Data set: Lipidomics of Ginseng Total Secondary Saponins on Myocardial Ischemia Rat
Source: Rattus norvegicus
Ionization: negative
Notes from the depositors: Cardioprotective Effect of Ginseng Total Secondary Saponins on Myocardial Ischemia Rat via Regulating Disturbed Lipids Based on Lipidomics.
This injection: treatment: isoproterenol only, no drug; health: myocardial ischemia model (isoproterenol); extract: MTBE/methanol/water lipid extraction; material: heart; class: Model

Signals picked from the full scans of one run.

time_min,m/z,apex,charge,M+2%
10.59,744.104,5.6e3,2,-
10.59,743.994,5.5e3,-,-
10.59,699.463,5.5e3,-,-
10.59,744.846,5.4e3,3,-
10.59,744.853,5.4e3,3,-
10.59,744.766,5.4e3,3,-
10.59,744.793,5.3e3,3,-
10.59,744.746,5.3e3,3,-
10.59,744.084,5.3e3,-,-
10.59,744.057,5.2e3,1,-
10.59,744.090,5.1e3,-,-
10.59,744.125,5.1e3,-,-
10.59,744.045,4.8e3,-,-
10.59,744.866,4.7e3,3,-
10.59,745.663,4.5e3,-,-
10.59,743.890,4.3e3,3,-
10.59,745.074,4.2e3,2,-
10.59,744.839,4.1e3,3,-
10.59,745.019,4.0e3,-,-
10.59,743.910,4.0e3,3,-
10.59,743.789,4.0e3,3,-
10.59,736.480,4.0e3,-,-
10.59,744.021,3.9e3,-,-
10.59,743.512,3.7e3,3,-
10.59,744.070,3.7e3,-,-
10.59,743.968,3.6e3,-,-
10.59,743.799,3.6e3,3,-
10.59,745.034,3.5e3,-,-
10.59,745.690,3.4e3,-,-
10.59,743.958,3.3e3,-,-
10.59,743.736,3.0e3,3,-
10.59,699.364,3.0e3,-,-
10.59,745.734,2.9e3,-,-
10.59,743.497,2.9e3,3,-
10.59,744.051,2.9e3,-,-
10.59,743.897,2.7e3,-,-
10.59,745.942,2.7e3,-,-
10.59,743.870,2.5e3,-,-
10.59,743.856,2.5e3,-,-
10.59,743.372,2.1e3,2,-
10.59,745.996,2.1e3,-,-
10.59,743.479,1.9e3,3,-
10.61,698.452,6.6e3,1,-
10.61,716.475,4.4e3,-,-
10.63,785.441,2.6e3,-,-
10.68,661.276,2.7e3,-,-
10.68,568.362,2.3e3,-,-
10.72,897.491,1.1e4,1,-
10.72,971.508,1.1e4,1,-
10.72,806.425,3.2e3,-,-
10.72,600.390,3.0e3,-,-
10.72,826.537,2.6e3,-,-
10.73,790.429,7.7e3,1,-
10.73,610.419,5.8e3,-,-
10.73,677.497,4.1e3,-,-
10.73,602.258,3.5e3,-,-
10.73,759.422,1.6e3,-,-
10.75,966.662,1.3e4,1,-
10.75,939.642,1.3e4,1,24
10.75,904.575,9.1e3,1,-
10.75,758.439,8.7e3,-,-
10.75,791.491,7.8e3,1,-
10.75,762.513,4.3e3,-,-
10.75,950.675,4.0e3,-,-
10.75,627.409,3.0e3,-,-
10.75,413.279,2.0e3,-,-
10.77,875.598,2.9e3,-,-
10.79,918.495,3.6e3,-,-
10.81,712.396,1.7e3,-,-
10.83,947.509,1.1e4,1,13
10.83,1081.466,5.7e3,1,-
10.83,472.744,2.3e3,-,-
10.83,588.331,1.5e3,-,-
10.83,923.763,1.3e3,2,-
10.83,923.277,1.2e3,3,-
10.84,961.463,3.8e3,-,-
10.84,1030.471,2.7e3,-,-
10.84,1149.455,2.4e3,-,-
10.84,923.715,1.3e3,-,-
10.86,536.373,8.1e3,1,-
10.86,461.759,4.2e3,2,-
10.86,650.440,2.1e3,-,-
10.86,923.729,1.6e3,-,-
10.86,923.745,1.5e3,2,-
10.86,923.293,1.4e3,3,-
10.86,924.347,1.2e3,-,-
10.86,923.818,1.1e3,-,-
10.88,925.486,3.7e3,-,-
10.88,1003.449,2.3e3,-,-
10.88,923.928,1.1e3,2,-
10.88,924.083,9.6e2,3,-
10.90,923.412,2.7e3,-,-
10.90,736.480,2.3e3,-,-
10.90,945.451,1.1e3,-,-
10.92,562.389,8.7e3,1,-
10.92,923.794,1.2e3,-,-
10.92,922.409,7.7e2,-,-
10.95,533.362,2.0e3,-,-
10.95,948.490,1.3e3,-,-
10.97,922.494,2.3e3,-,-
